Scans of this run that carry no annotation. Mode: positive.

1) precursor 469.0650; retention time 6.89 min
| m/z | rel. int. |
|---|---|
| 116.079 | 13 |
| 140.152 | 13 |
| 149.018 | 29 |
| 149.026 | 45 |
| 149.035 | 17 |
| 155.132 | 13 |
| 178.093 | 13 |
| 183.085 | 13 |
| 207.061 | 100 |
| 207.077 | 16 |
| 243.042 | 20 |
| 245.039 | 20 |
| 247.060 | 19 |
| 265.107 | 23 |
| 273.081 | 15 |
| 273.121 | 22 |
| 277.127 | 15 |
| 277.231 | 14 |
| 283.234 | 16 |
| 287.208 | 36 |
| 304.277 | 36 |
| 309.196 | 13 |
| 309.667 | 14 |
| 329.153 | 13 |
| 330.238 | 14 |
| 333.153 | 19 |
| 335.225 | 17 |
| 341.227 | 21 |
| 352.995 | 40 |
| 371.111 | 14 |
| 371.188 | 17 |
| 409.214 | 13 |
| 411.061 | 23 |
| 419.301 | 28 |
| 452.198 | 22 |
| 452.244 | 16 |

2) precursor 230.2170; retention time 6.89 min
| m/z | rel. int. |
|---|---|
| 57.065 | 8 |
| 57.071 | 15 |
| 58.064 | 5 |
| 71.087 | 6 |
| 85.103 | 9 |
| 86.103 | 5 |
| 91.057 | 7 |
| 95.049 | 5 |
| 115.042 | 5 |
| 128.066 | 5 |
| 131.086 | 5 |
| 134.099 | 5 |
| 141.072 | 12 |
| 142.993 | 7 |
| 143.070 | 27 |
| 143.087 | 5 |
| 144.033 | 5 |
| 144.089 | 12 |
| 146.096 | 6 |
| 147.097 | 5 |
| 148.083 | 9 |
| 156.090 | 6 |
| 158.075 | 5 |
| 161.091 | 5 |
| 169.107 | 5 |
| 170.091 | 5 |
| 170.106 | 5 |
| 172.029 | 5 |
| 173.097 | 7 |
| 174.095 | 6 |
| 175.116 | 5 |
| 187.036 | 5 |
| 189.064 | 6 |
| 212.236 | 100 |
| 217.094 | 6 |
| 228.079 | 5 |

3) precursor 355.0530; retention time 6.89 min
| m/z | rel. int. |
|---|---|
| 103.019 | 2 |
| 121.024 | 1 |
| 121.033 | 2 |
| 133.023 | 1 |
| 149.025 | 59 |
| 150.025 | 2 |
| 150.033 | 1 |
| 164.883 | 1 |
| 189.056 | 6 |
| 225.055 | 1 |
| 236.112 | 1 |
| 281.048 | 2 |
| 284.087 | 1 |
| 297.040 | 100 |
| 298.045 | 15 |

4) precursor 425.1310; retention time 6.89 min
| m/z | rel. int. |
|---|---|
| 99.049 | 2 |
| 100.115 | 2 |
| 112.074 | 2 |
| 112.108 | 5 |
| 112.114 | 21 |
| 127.075 | 2 |
| 157.084 | 3 |
| 170.121 | 2 |
| 170.996 | 3 |
| 171.007 | 6 |
| 189.008 | 3 |
| 189.016 | 4 |
| 189.024 | 3 |
| 196.170 | 2 |
| 201.091 | 3 |
| 210.148 | 2 |
| 215.891 | 2 |
| 219.098 | 12 |
| 219.114 | 3 |
| 220.106 | 2 |
| 225.135 | 2 |
| 228.105 | 3 |
| 247.057 | 100 |
| 248.056 | 6 |
| 248.069 | 8 |
| 297.186 | 2 |
| 301.177 | 2 |
| 305.113 | 2 |
| 333.190 | 2 |
| 338.032 | 3 |
| 339.149 | 3 |
| 353.320 | 2 |
| 367.120 | 5 |
| 368.976 | 2 |
| 385.227 | 3 |
| 389.241 | 2 |

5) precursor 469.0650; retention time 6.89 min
| m/z | rel. int. |
|---|---|
| 114.098 | 49 |
| 145.109 | 26 |
| 149.024 | 100 |
| 156.103 | 14 |
| 161.124 | 15 |
| 163.086 | 19 |
| 171.008 | 19 |
| 175.118 | 17 |
| 183.125 | 12 |
| 188.049 | 13 |
| 189.063 | 26 |
| 191.026 | 12 |
| 205.144 | 16 |
| 207.064 | 86 |
| 207.072 | 32 |
| 245.038 | 20 |
| 246.037 | 21 |
| 246.061 | 18 |
| 251.137 | 16 |
| 262.149 | 17 |
| 265.102 | 28 |
| 277.235 | 22 |
| 305.224 | 16 |
| 324.253 | 25 |
| 333.276 | 20 |
| 352.999 | 41 |
| 364.268 | 17 |
| 388.192 | 13 |
| 393.078 | 12 |
| 395.069 | 15 |
| 396.328 | 13 |
| 410.273 | 13 |
| 411.049 | 30 |
| 425.229 | 26 |
| 425.259 | 16 |
| 452.223 | 45 |

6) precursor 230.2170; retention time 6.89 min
| m/z | rel. int. |
|---|---|
| 57.071 | 11 |
| 58.077 | 8 |
| 69.073 | 7 |
| 71.084 | 28 |
| 71.089 | 27 |
| 85.104 | 6 |
| 87.861 | 9 |
| 107.062 | 7 |
| 118.072 | 12 |
| 119.087 | 6 |
| 130.030 | 7 |
| 130.075 | 6 |
| 131.013 | 6 |
| 132.047 | 7 |
| 132.071 | 6 |
| 143.084 | 6 |
| 144.070 | 25 |
| 144.093 | 14 |
| 145.070 | 10 |
| 145.097 | 9 |
| 148.085 | 14 |
| 148.094 | 13 |
| 160.091 | 8 |
| 171.079 | 7 |
| 172.087 | 7 |
| 181.059 | 13 |
| 185.069 | 6 |
| 187.120 | 8 |
| 188.996 | 8 |
| 189.068 | 11 |
| 203.084 | 14 |
| 212.236 | 100 |
| 212.252 | 22 |
| 213.234 | 6 |
| 213.248 | 13 |
| 216.100 | 9 |

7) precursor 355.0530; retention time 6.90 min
| m/z | rel. int. |
|---|---|
| 121.027 | 4 |
| 149.024 | 37 |
| 149.032 | 11 |
| 150.029 | 3 |
| 189.052 | 3 |
| 189.061 | 2 |
| 201.030 | 1 |
| 207.068 | 1 |
| 216.106 | 1 |
| 223.172 | 1 |
| 225.059 | 2 |
| 251.038 | 2 |
| 281.052 | 2 |
| 297.039 | 100 |
| 298.045 | 7 |

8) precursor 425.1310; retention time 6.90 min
| m/z | rel. int. |
|---|---|
| 112.114 | 12 |
| 114.098 | 4 |
| 130.080 | 1 |
| 155.810 | 1 |
| 157.084 | 2 |
| 171.005 | 2 |
| 187.140 | 2 |
| 189.018 | 2 |
| 197.175 | 2 |
| 210.167 | 1 |
| 213.204 | 4 |
| 219.098 | 16 |
| 219.125 | 1 |
| 231.178 | 1 |
| 237.997 | 1 |
| 247.059 | 100 |
| 248.059 | 4 |
| 248.075 | 4 |
| 253.164 | 1 |
| 276.743 | 2 |
| 277.134 | 2 |
| 277.240 | 1 |
| 294.183 | 1 |
| 295.196 | 1 |
| 305.100 | 1 |
| 309.075 | 3 |
| 315.241 | 1 |
| 333.279 | 1 |
| 339.016 | 2 |
| 367.113 | 10 |
| 367.133 | 4 |
| 368.123 | 3 |
| 376.907 | 1 |
| 406.345 | 1 |
| 423.342 | 2 |
| 425.126 | 3 |

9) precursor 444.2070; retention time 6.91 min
| m/z | rel. int. |
|---|---|
| 89.064 | 58 |
| 97.071 | 53 |
| 100.120 | 34 |
| 123.084 | 42 |
| 139.079 | 50 |
| 141.090 | 38 |
| 149.014 | 32 |
| 161.027 | 67 |
| 161.085 | 40 |
| 161.139 | 34 |
| 183.080 | 42 |
| 186.227 | 40 |
| 195.111 | 97 |
| 207.067 | 88 |
| 210.105 | 39 |
| 213.135 | 46 |
| 227.109 | 64 |
| 229.118 | 45 |
| 231.110 | 42 |
| 232.119 | 57 |
| 237.994 | 48 |
| 245.169 | 49 |
| 257.144 | 33 |
| 259.121 | 92 |
| 286.009 | 33 |
| 337.189 | 95 |
| 339.284 | 43 |
| 346.211 | 37 |
| 362.853 | 51 |
| 382.880 | 36 |
| 400.183 | 36 |
| 403.200 | 79 |
| 403.214 | 50 |
| 411.183 | 57 |
| 412.042 | 33 |
| 427.222 | 100 |

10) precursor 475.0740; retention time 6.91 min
| m/z | rel. int. |
|---|---|
| 114.095 | 8 |
| 135.118 | 17 |
| 139.118 | 11 |
| 149.023 | 15 |
| 166.118 | 15 |
| 171.009 | 40 |
| 184.172 | 6 |
| 189.055 | 6 |
| 207.070 | 16 |
| 210.146 | 6 |
| 211.002 | 21 |
| 212.019 | 6 |
| 220.184 | 8 |
| 226.146 | 6 |
| 229.043 | 37 |
| 229.053 | 58 |
| 251.035 | 20 |
| 265.112 | 32 |
| 268.210 | 8 |
| 269.040 | 18 |
| 276.729 | 13 |
| 352.998 | 8 |
| 359.010 | 14 |
| 359.028 | 17 |
| 394.834 | 7 |
| 403.338 | 6 |
| 403.825 | 6 |
| 417.058 | 100 |
| 417.085 | 9 |
| 418.056 | 25 |
| 418.073 | 9 |
| 430.214 | 11 |
| 430.704 | 9 |
| 436.313 | 6 |
| 439.361 | 6 |
| 458.328 | 6 |

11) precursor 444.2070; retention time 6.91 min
| m/z | rel. int. |
|---|---|
| 88.045 | 73 |
| 99.041 | 90 |
| 112.117 | 100 |
| 116.987 | 28 |
| 121.064 | 45 |
| 128.074 | 30 |
| 136.060 | 35 |
| 142.044 | 55 |
| 164.133 | 36 |
| 182.107 | 29 |
| 183.129 | 28 |
| 184.001 | 29 |
| 207.064 | 99 |
| 212.018 | 32 |
| 232.117 | 43 |
| 253.116 | 47 |
| 274.071 | 28 |
| 289.204 | 30 |
| 303.240 | 39 |
| 314.215 | 34 |
| 316.148 | 39 |
| 333.142 | 32 |
| 335.128 | 49 |
| 349.285 | 30 |
| 364.373 | 40 |
| 375.206 | 91 |
| 385.863 | 37 |
| 388.308 | 31 |
| 393.223 | 29 |
| 404.139 | 29 |
| 426.221 | 49 |
| 427.192 | 43 |

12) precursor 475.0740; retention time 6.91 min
| m/z | rel. int. |
|---|---|
| 114.088 | 8 |
| 114.101 | 3 |
| 149.031 | 5 |
| 150.030 | 3 |
| 155.131 | 3 |
| 171.006 | 15 |
| 199.030 | 3 |
| 207.066 | 7 |
| 209.155 | 3 |
| 211.003 | 12 |
| 212.176 | 3 |
| 229.048 | 46 |
| 230.052 | 4 |
| 233.077 | 3 |
| 251.028 | 12 |
| 251.040 | 3 |
| 252.032 | 5 |
| 265.045 | 4 |
| 265.108 | 13 |
| 268.218 | 4 |
| 269.041 | 10 |
| 277.104 | 3 |
| 305.101 | 3 |
| 339.789 | 3 |
| 355.816 | 3 |
| 359.016 | 20 |
| 364.162 | 4 |
| 373.064 | 3 |
| 399.201 | 4 |
| 408.183 | 4 |
| 417.057 | 100 |
| 418.063 | 15 |
| 419.825 | 3 |
| 430.188 | 3 |
| 434.205 | 4 |
| 443.745 | 5 |

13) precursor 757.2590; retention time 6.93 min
| m/z | rel. int. |
|---|---|
| 271.076 | 1 |
| 327.142 | 69 |
| 327.199 | 1 |
| 328.144 | 6 |
| 395.074 | 2 |
| 453.117 | 100 |
| 454.113 | 11 |
| 454.129 | 7 |
| 591.092 | 1 |
| 739.251 | 1 |

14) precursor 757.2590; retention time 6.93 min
| m/z | rel. int. |
|---|---|
| 236.849 | 1 |
| 327.144 | 58 |
| 328.147 | 13 |
| 337.028 | 2 |
| 367.436 | 2 |
| 372.229 | 1 |
| 426.039 | 1 |
| 453.115 | 100 |
| 454.112 | 18 |
| 475.101 | 2 |
| 513.248 | 1 |
| 543.282 | 2 |
| 592.100 | 1 |
| 639.202 | 1 |
| 739.250 | 1 |
| 740.237 | 1 |

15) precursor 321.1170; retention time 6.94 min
| m/z | rel. int. |
|---|---|
| 95.085 | 40 |
| 97.041 | 43 |
| 105.072 | 35 |
| 114.088 | 35 |
| 114.101 | 48 |
| 115.068 | 55 |
| 115.100 | 55 |
| 119.086 | 100 |
| 119.095 | 45 |
| 125.107 | 36 |
| 134.101 | 40 |
| 135.117 | 50 |
| 147.122 | 40 |
| 149.091 | 33 |
| 187.117 | 68 |
| 189.169 | 40 |
| 193.095 | 38 |
| 194.155 | 42 |
| 204.983 | 45 |
| 207.108 | 50 |
| 207.136 | 38 |
| 229.095 | 35 |
| 229.199 | 65 |
| 231.133 | 35 |
| 232.115 | 45 |
| 233.134 | 42 |
| 236.082 | 88 |
| 239.136 | 42 |
| 240.207 | 65 |
| 245.164 | 52 |
| 249.152 | 52 |
| 261.173 | 52 |
| 281.062 | 65 |
| 281.111 | 72 |
| 289.207 | 38 |
| 304.183 | 77 |

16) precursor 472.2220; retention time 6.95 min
| m/z | rel. int. |
|---|---|
| 91.058 | 4 |
| 149.025 | 22 |
| 193.050 | 100 |
| 207.066 | 8 |
| 248.125 | 5 |
| 265.116 | 13 |
| 280.206 | 65 |
| 281.213 | 13 |
| 306.228 | 6 |
| 324.236 | 5 |

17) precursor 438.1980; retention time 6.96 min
| m/z | rel. int. |
|---|---|
| 83.088 | 3 |
| 112.115 | 4 |
| 119.092 | 4 |
| 139.086 | 6 |
| 140.151 | 5 |
| 149.026 | 4 |
| 151.079 | 3 |
| 155.042 | 7 |
| 161.136 | 6 |
| 166.050 | 4 |
| 168.129 | 6 |
| 176.152 | 4 |
| 188.987 | 3 |
| 192.022 | 8 |
| 207.058 | 4 |
| 211.120 | 8 |
| 212.120 | 3 |
| 212.149 | 5 |
| 213.076 | 4 |
| 223.124 | 3 |
| 229.127 | 5 |
| 230.132 | 4 |
| 269.190 | 5 |
| 290.218 | 4 |
| 297.282 | 4 |
| 302.732 | 3 |
| 305.194 | 3 |
| 345.190 | 4 |
| 352.988 | 5 |
| 360.185 | 6 |
| 380.107 | 10 |
| 394.199 | 100 |
| 395.205 | 7 |
| 398.216 | 5 |
| 420.292 | 3 |
| 420.339 | 4 |

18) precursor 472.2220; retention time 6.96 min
| m/z | rel. int. |
|---|---|
| 149.023 | 22 |
| 149.032 | 6 |
| 193.050 | 100 |
| 194.055 | 8 |
| 249.115 | 5 |
| 265.100 | 4 |
| 265.110 | 11 |
| 265.129 | 5 |
| 280.208 | 88 |
| 306.218 | 10 |
| 324.238 | 8 |
| 367.211 | 5 |

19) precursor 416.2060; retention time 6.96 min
| m/z | rel. int. |
|---|---|
| 84.046 | 36 |
| 121.100 | 36 |
| 126.022 | 29 |
| 145.102 | 50 |
| 147.110 | 25 |
| 149.025 | 32 |
| 152.028 | 28 |
| 152.041 | 34 |
| 161.131 | 56 |
| 170.060 | 47 |
| 174.138 | 37 |
| 207.064 | 53 |
| 210.126 | 47 |
| 211.117 | 33 |
| 213.159 | 25 |
| 225.142 | 57 |
| 225.159 | 34 |
| 229.049 | 100 |
| 229.143 | 66 |
| 229.192 | 63 |
| 251.183 | 48 |
| 265.108 | 39 |
| 270.147 | 29 |
| 277.162 | 50 |
| 299.050 | 26 |
| 300.052 | 26 |
| 312.761 | 25 |
| 317.114 | 38 |
| 326.220 | 31 |
| 336.188 | 24 |
| 336.202 | 39 |
| 340.083 | 34 |
| 343.165 | 46 |
| 370.244 | 45 |
| 376.219 | 40 |
| 416.201 | 76 |

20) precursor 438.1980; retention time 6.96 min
| m/z | rel. int. |
|---|---|
| 107.096 | 3 |
| 114.091 | 8 |
| 133.033 | 2 |
| 135.129 | 3 |
| 138.128 | 2 |
| 145.103 | 3 |
| 161.133 | 3 |
| 184.203 | 2 |
| 203.141 | 2 |
| 207.063 | 3 |
| 214.068 | 3 |
| 231.100 | 2 |
| 243.158 | 2 |
| 245.135 | 3 |
| 251.137 | 3 |
| 263.118 | 3 |
| 265.109 | 3 |
| 266.110 | 5 |
| 269.187 | 3 |
| 277.075 | 3 |
| 290.152 | 4 |
| 333.177 | 2 |
| 336.211 | 2 |
| 337.154 | 3 |
| 339.090 | 2 |
| 340.012 | 2 |
| 353.017 | 12 |
| 356.165 | 2 |
| 357.021 | 6 |
| 357.035 | 2 |
| 376.208 | 2 |
| 380.111 | 3 |
| 394.201 | 100 |
| 395.206 | 16 |
| 421.289 | 4 |
| 430.673 | 2 |

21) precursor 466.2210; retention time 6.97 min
| m/z | rel. int. |
|---|---|
| 327.129 | 68 |
| 349.183 | 100 |

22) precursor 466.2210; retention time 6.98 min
| m/z | rel. int. |
|---|---|
| 448.314 | 100 |

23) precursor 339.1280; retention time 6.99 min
| m/z | rel. int. |
|---|---|
| 86.103 | 3 |
| 102.097 | 3 |
| 105.033 | 4 |
| 113.046 | 2 |
| 115.058 | 2 |
| 135.019 | 4 |
| 137.094 | 5 |
| 140.071 | 2 |
| 140.104 | 2 |
| 141.064 | 5 |
| 141.959 | 2 |
| 151.075 | 2 |
| 163.153 | 5 |
| 177.057 | 3 |
| 185.933 | 2 |
| 192.077 | 2 |
| 198.934 | 3 |
| 201.167 | 3 |
| 209.053 | 2 |
| 212.115 | 4 |
| 217.096 | 16 |
| 220.171 | 2 |
| 221.901 | 5 |
| 228.152 | 2 |
| 240.067 | 2 |
| 254.112 | 2 |
| 258.080 | 6 |
| 258.131 | 2 |
| 267.100 | 21 |
| 280.074 | 3 |
| 283.173 | 3 |
| 295.177 | 3 |
| 299.173 | 100 |
| 304.199 | 2 |
| 315.107 | 2 |
| 322.245 | 2 |

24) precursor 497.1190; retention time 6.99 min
| m/z | rel. int. |
|---|---|
| 114.090 | 9 |
| 114.102 | 5 |
| 149.025 | 14 |
| 193.060 | 11 |
| 207.068 | 36 |
| 207.085 | 5 |
| 210.158 | 7 |
| 213.209 | 5 |
| 229.050 | 7 |
| 234.050 | 8 |
| 245.105 | 5 |
| 251.093 | 100 |
| 252.098 | 8 |
| 252.107 | 8 |
| 265.107 | 36 |
| 265.120 | 5 |
| 272.198 | 6 |
| 278.192 | 5 |
| 280.273 | 4 |
| 281.112 | 6 |
| 296.252 | 9 |
| 296.742 | 7 |
| 315.177 | 5 |
| 316.102 | 6 |
| 319.235 | 5 |
| 320.105 | 5 |
| 335.210 | 5 |
| 361.295 | 6 |
| 364.144 | 5 |
| 410.184 | 7 |
| 422.995 | 5 |
| 439.097 | 13 |
| 439.116 | 7 |
| 452.221 | 7 |
| 474.215 | 6 |
| 476.245 | 8 |

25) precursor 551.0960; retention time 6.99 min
| m/z | rel. int. |
|---|---|
| 114.094 | 2 |
| 149.020 | 9 |
| 149.030 | 9 |
| 153.108 | 2 |
| 171.005 | 8 |
| 173.101 | 2 |
| 183.150 | 3 |
| 189.062 | 2 |
| 207.063 | 22 |
| 207.074 | 19 |
| 208.060 | 4 |
| 208.069 | 3 |
| 213.201 | 2 |
| 229.050 | 100 |
| 230.050 | 2 |
| 230.060 | 5 |
| 265.096 | 2 |
| 281.107 | 4 |
| 296.887 | 2 |
| 314.142 | 2 |
| 323.151 | 2 |
| 363.125 | 3 |
| 373.237 | 2 |
| 373.654 | 2 |
| 423.322 | 2 |
| 441.129 | 2 |
| 463.301 | 2 |
| 466.850 | 2 |
| 469.082 | 4 |
| 469.178 | 2 |
| 510.241 | 2 |
| 511.271 | 11 |
| 511.298 | 2 |
| 522.324 | 2 |
| 534.232 | 2 |
| 543.799 | 2 |

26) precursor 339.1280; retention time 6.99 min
| m/z | rel. int. |
|---|---|
| 95.050 | 3 |
| 96.077 | 3 |
| 106.066 | 3 |
| 122.106 | 2 |
| 125.061 | 3 |
| 128.111 | 2 |
| 133.102 | 2 |
| 161.054 | 2 |
| 172.079 | 2 |
| 175.063 | 2 |
| 184.020 | 2 |
| 185.136 | 4 |
| 187.114 | 2 |
| 197.096 | 3 |
| 200.131 | 2 |
| 203.168 | 2 |
| 205.072 | 2 |
| 214.086 | 2 |
| 217.100 | 13 |
| 219.109 | 5 |
| 237.141 | 2 |
| 238.880 | 2 |
| 242.263 | 2 |
| 247.073 | 4 |
| 247.154 | 2 |
| 253.106 | 2 |
| 255.183 | 2 |
| 257.022 | 4 |
| 258.151 | 4 |
| 261.217 | 2 |
| 267.096 | 17 |
| 280.176 | 2 |
| 289.182 | 2 |
| 293.228 | 2 |
| 294.189 | 2 |
| 299.173 | 100 |

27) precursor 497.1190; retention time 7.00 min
| m/z | rel. int. |
|---|---|
| 114.094 | 11 |
| 149.028 | 6 |
| 151.039 | 7 |
| 189.049 | 6 |
| 193.050 | 21 |
| 194.060 | 7 |
| 207.060 | 18 |
| 208.062 | 5 |
| 216.030 | 6 |
| 219.164 | 4 |
| 228.188 | 5 |
| 229.051 | 9 |
| 251.090 | 100 |
| 265.106 | 53 |
| 266.112 | 8 |
| 267.217 | 4 |
| 267.711 | 5 |
| 279.156 | 7 |
| 281.725 | 5 |
| 283.122 | 4 |
| 295.210 | 5 |
| 296.251 | 16 |
| 316.132 | 5 |
| 347.320 | 9 |
| 355.074 | 7 |
| 392.265 | 5 |
| 396.328 | 6 |
| 405.344 | 21 |
| 412.662 | 5 |
| 439.083 | 9 |
| 439.105 | 16 |
| 447.388 | 6 |
| 468.169 | 5 |
| 480.347 | 11 |

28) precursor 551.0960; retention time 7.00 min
| m/z | rel. int. |
|---|---|
| 100.114 | 3 |
| 149.025 | 15 |
| 150.031 | 6 |
| 171.005 | 2 |
| 171.017 | 2 |
| 192.069 | 3 |
| 207.063 | 15 |
| 207.074 | 6 |
| 229.049 | 100 |
| 229.061 | 17 |
| 230.053 | 9 |
| 252.111 | 2 |
| 265.115 | 3 |
| 277.151 | 2 |
| 284.129 | 2 |
| 291.983 | 3 |
| 323.154 | 12 |
| 324.162 | 4 |
| 327.146 | 3 |
| 355.079 | 2 |
| 377.202 | 2 |
| 410.196 | 3 |
| 428.519 | 2 |
| 469.105 | 7 |
| 470.092 | 3 |
| 474.330 | 3 |
| 493.150 | 2 |
| 506.881 | 3 |
| 511.153 | 3 |
| 521.202 | 2 |
| 526.292 | 4 |

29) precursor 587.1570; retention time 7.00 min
| m/z | rel. int. |
|---|---|
| 56.060 | 4 |
| 149.024 | 36 |
| 157.048 | 6 |
| 157.057 | 5 |
| 171.043 | 4 |
| 175.044 | 5 |
| 179.162 | 7 |
| 189.054 | 15 |
| 207.064 | 60 |
| 207.073 | 46 |
| 220.138 | 4 |
| 247.097 | 6 |
| 248.107 | 5 |
| 265.107 | 13 |
| 277.071 | 6 |
| 297.038 | 8 |
| 297.046 | 4 |
| 337.081 | 9 |
| 341.137 | 4 |
| 355.079 | 58 |
| 355.096 | 17 |
| 356.078 | 7 |
| 363.094 | 6 |
| 363.113 | 6 |
| 413.125 | 100 |
| 413.148 | 10 |
| 414.120 | 20 |
| 414.141 | 8 |
| 472.176 | 4 |
| 496.237 | 6 |
| 510.895 | 7 |
| 519.910 | 5 |
| 541.179 | 12 |
| 551.263 | 7 |
| 570.419 | 5 |
| 570.811 | 4 |

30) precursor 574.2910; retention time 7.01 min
| m/z | rel. int. |
|---|---|
| 89.063 | 34 |
| 110.086 | 19 |
| 112.115 | 51 |
| 113.100 | 19 |
| 116.088 | 32 |
| 117.093 | 100 |
| 133.091 | 32 |
| 160.084 | 17 |
| 175.135 | 84 |
| 175.151 | 31 |
| 191.126 | 36 |
| 229.158 | 18 |
| 231.112 | 24 |
| 233.165 | 19 |
| 233.178 | 24 |
| 245.182 | 17 |
| 247.061 | 24 |
| 303.173 | 17 |
| 311.224 | 28 |
| 331.245 | 21 |
| 345.203 | 17 |
| 349.252 | 25 |
| 374.205 | 49 |
| 387.197 | 34 |
| 434.303 | 43 |
| 435.019 | 19 |
| 436.340 | 47 |
| 468.364 | 47 |
| 489.249 | 40 |
| 514.405 | 27 |
| 516.289 | 29 |
| 533.312 | 55 |
| 560.372 | 27 |
| 566.306 | 58 |

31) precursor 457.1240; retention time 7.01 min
| m/z | rel. int. |
|---|---|
| 80.944 | 4 |
| 99.039 | 6 |
| 103.080 | 6 |
| 133.030 | 10 |
| 149.016 | 8 |
| 149.025 | 35 |
| 171.010 | 10 |
| 171.039 | 6 |
| 187.070 | 8 |
| 189.042 | 5 |
| 189.056 | 24 |
| 189.065 | 9 |
| 190.059 | 8 |
| 193.047 | 28 |
| 207.069 | 18 |
| 233.078 | 5 |
| 233.091 | 6 |
| 247.113 | 7 |
| 251.090 | 11 |
| 297.036 | 18 |
| 297.057 | 7 |
| 325.066 | 6 |
| 325.095 | 5 |
| 339.085 | 9 |
| 341.066 | 100 |
| 342.061 | 6 |
| 342.076 | 10 |
| 342.179 | 5 |
| 355.098 | 6 |
| 365.299 | 5 |
| 374.021 | 15 |
| 397.181 | 7 |
| 400.107 | 5 |
| 416.223 | 5 |
| 422.329 | 5 |
| 440.233 | 7 |

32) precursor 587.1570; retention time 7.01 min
| m/z | rel. int. |
|---|---|
| 111.046 | 4 |
| 129.055 | 7 |
| 149.024 | 23 |
| 149.035 | 8 |
| 150.025 | 6 |
| 157.056 | 9 |
| 171.048 | 4 |
| 189.050 | 6 |
| 189.058 | 16 |
| 190.069 | 4 |
| 207.067 | 100 |
| 208.064 | 4 |
| 208.075 | 4 |
| 233.071 | 4 |
| 247.096 | 13 |
| 277.069 | 7 |
| 297.037 | 16 |
| 305.071 | 4 |
| 337.070 | 6 |
| 339.085 | 5 |
| 355.080 | 49 |
| 356.080 | 11 |
| 356.093 | 7 |
| 363.105 | 6 |
| 363.118 | 4 |
| 381.789 | 4 |
| 395.120 | 4 |
| 413.125 | 77 |
| 413.147 | 21 |
| 414.125 | 9 |
| 414.134 | 4 |
| 419.222 | 4 |
| 506.209 | 4 |
| 541.174 | 11 |
| 558.285 | 4 |
| 569.179 | 7 |

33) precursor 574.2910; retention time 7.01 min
| m/z | rel. int. |
|---|---|
| 117.087 | 42 |
| 175.135 | 97 |
| 229.047 | 20 |
| 233.188 | 25 |
| 245.123 | 18 |
| 247.182 | 14 |
| 257.121 | 13 |
| 258.126 | 13 |
| 268.184 | 20 |
| 275.133 | 24 |
| 293.102 | 17 |
| 299.831 | 13 |
| 306.178 | 19 |
| 322.172 | 12 |
| 324.193 | 23 |
| 347.199 | 13 |
| 376.134 | 16 |
| 376.212 | 20 |
| 385.168 | 19 |
| 391.134 | 22 |
| 441.265 | 12 |
| 443.279 | 13 |
| 457.816 | 12 |
| 463.139 | 12 |
| 466.794 | 18 |
| 495.352 | 12 |
| 533.181 | 27 |
| 533.222 | 16 |
| 537.314 | 19 |
| 538.784 | 12 |
| 545.790 | 45 |
| 555.323 | 13 |
| 565.366 | 13 |
| 565.834 | 40 |
| 567.320 | 15 |
| 574.286 | 100 |

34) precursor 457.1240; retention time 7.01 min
| m/z | rel. int. |
|---|---|
| 105.072 | 12 |
| 139.068 | 7 |
| 145.069 | 7 |
| 147.123 | 15 |
| 149.025 | 54 |
| 169.079 | 8 |
| 171.052 | 7 |
| 189.050 | 15 |
| 189.058 | 15 |
| 189.064 | 8 |
| 193.045 | 15 |
| 193.055 | 38 |
| 231.091 | 19 |
| 233.078 | 8 |
| 233.090 | 11 |
| 234.088 | 7 |
| 243.140 | 16 |
| 247.101 | 9 |
| 265.132 | 7 |
| 282.227 | 7 |
| 284.204 | 9 |
| 291.067 | 12 |
| 297.039 | 12 |
| 312.034 | 17 |
| 314.120 | 11 |
| 325.065 | 9 |
| 329.177 | 7 |
| 341.068 | 100 |
| 342.068 | 8 |
| 357.166 | 9 |
| 359.193 | 15 |
| 379.228 | 13 |
| 396.270 | 8 |
| 399.213 | 8 |
| 410.256 | 7 |
| 412.217 | 9 |

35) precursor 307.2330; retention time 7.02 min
| m/z | rel. int. |
|---|---|
| 79.054 | 12 |
| 81.067 | 13 |
| 81.073 | 16 |
| 93.071 | 30 |
| 95.089 | 61 |
| 105.073 | 45 |
| 107.082 | 26 |
| 107.089 | 25 |
| 109.102 | 100 |
| 119.086 | 29 |
| 121.106 | 64 |
| 123.117 | 61 |
| 123.126 | 25 |
| 124.117 | 11 |
| 124.124 | 13 |
| 133.102 | 24 |
| 135.113 | 11 |
| 135.120 | 19 |
| 147.114 | 21 |
| 149.133 | 31 |
| 151.113 | 32 |
| 159.118 | 26 |
| 161.133 | 18 |
| 163.149 | 34 |
| 165.123 | 18 |
| 165.131 | 11 |
| 173.135 | 21 |
| 177.170 | 15 |
| 178.169 | 11 |
| 179.143 | 16 |
| 187.147 | 15 |
| 201.170 | 13 |
| 206.166 | 19 |
| 207.175 | 17 |
| 277.256 | 24 |
| 289.252 | 11 |

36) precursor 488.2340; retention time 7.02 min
| m/z | rel. int. |
|---|---|
| 149.022 | 41 |
| 207.068 | 100 |
| 265.107 | 42 |

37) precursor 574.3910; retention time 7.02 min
| m/z | rel. int. |
|---|---|
| 59.051 | 65 |
| 115.079 | 66 |
| 117.093 | 65 |
| 118.105 | 29 |
| 133.091 | 54 |
| 173.141 | 31 |
| 175.128 | 67 |
| 175.137 | 56 |
| 207.058 | 45 |
| 243.104 | 31 |
| 251.151 | 36 |
| 261.165 | 33 |
| 266.128 | 40 |
| 313.093 | 30 |
| 343.203 | 45 |
| 352.768 | 37 |
| 365.123 | 31 |
| 368.133 | 40 |
| 382.121 | 46 |
| 387.675 | 31 |
| 405.924 | 29 |
| 424.343 | 52 |
| 426.221 | 72 |
| 438.148 | 29 |
| 445.368 | 55 |
| 449.318 | 31 |
| 465.271 | 31 |
| 467.386 | 34 |
| 474.187 | 41 |
| 493.358 | 47 |
| 515.280 | 33 |
| 542.827 | 100 |
| 556.351 | 43 |
| 556.391 | 30 |
| 557.304 | 57 |
| 566.300 | 35 |

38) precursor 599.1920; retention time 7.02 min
| m/z | rel. int. |
|---|---|
| 79.042 | 8 |
| 112.120 | 7 |
| 168.085 | 7 |
| 207.068 | 10 |
| 209.886 | 8 |
| 213.129 | 8 |
| 229.046 | 15 |
| 236.124 | 7 |
| 244.139 | 6 |
| 265.109 | 100 |
| 266.112 | 11 |
| 273.063 | 6 |
| 304.178 | 12 |
| 305.146 | 14 |
| 335.117 | 9 |
| 339.199 | 10 |
| 352.782 | 7 |
| 375.274 | 17 |
| 378.282 | 6 |
| 383.212 | 9 |
| 393.118 | 8 |
| 421.114 | 7 |
| 443.843 | 12 |
| 457.169 | 23 |
| 471.718 | 7 |
| 479.157 | 78 |
| 480.145 | 14 |
| 481.097 | 7 |
| 499.866 | 6 |
| 510.423 | 17 |
| 513.240 | 8 |
| 514.789 | 15 |
| 545.731 | 9 |
| 550.836 | 10 |
| 560.225 | 11 |
| 590.813 | 13 |

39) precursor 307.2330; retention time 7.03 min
| m/z | rel. int. |
|---|---|
| 81.068 | 28 |
| 81.074 | 42 |
| 91.057 | 20 |
| 93.073 | 25 |
| 95.084 | 68 |
| 95.089 | 62 |
| 107.085 | 30 |
| 109.099 | 42 |
| 109.108 | 28 |
| 117.077 | 20 |
| 119.089 | 29 |
| 121.101 | 100 |
| 123.114 | 33 |
| 123.123 | 60 |
| 133.106 | 25 |
| 135.120 | 55 |
| 137.101 | 36 |
| 137.131 | 20 |
| 145.104 | 21 |
| 147.118 | 40 |
| 149.130 | 48 |
| 149.146 | 27 |
| 151.113 | 24 |
| 159.116 | 42 |
| 163.145 | 31 |
| 163.155 | 29 |
| 165.124 | 23 |
| 165.132 | 23 |
| 175.150 | 50 |
| 179.146 | 28 |
| 187.149 | 28 |
| 204.988 | 18 |
| 205.168 | 25 |
| 221.194 | 27 |
| 277.254 | 28 |
| 289.254 | 30 |

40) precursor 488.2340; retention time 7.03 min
| m/z | rel. int. |
|---|---|
| 149.027 | 59 |
| 207.031 | 26 |
| 207.065 | 100 |
| 265.108 | 55 |

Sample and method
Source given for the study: cover crops
Preparation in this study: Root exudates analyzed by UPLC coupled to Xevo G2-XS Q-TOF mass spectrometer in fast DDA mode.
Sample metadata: material: root exudate
Dataset: CoverCrop RootExudates LCMS/MS DDA
Accession: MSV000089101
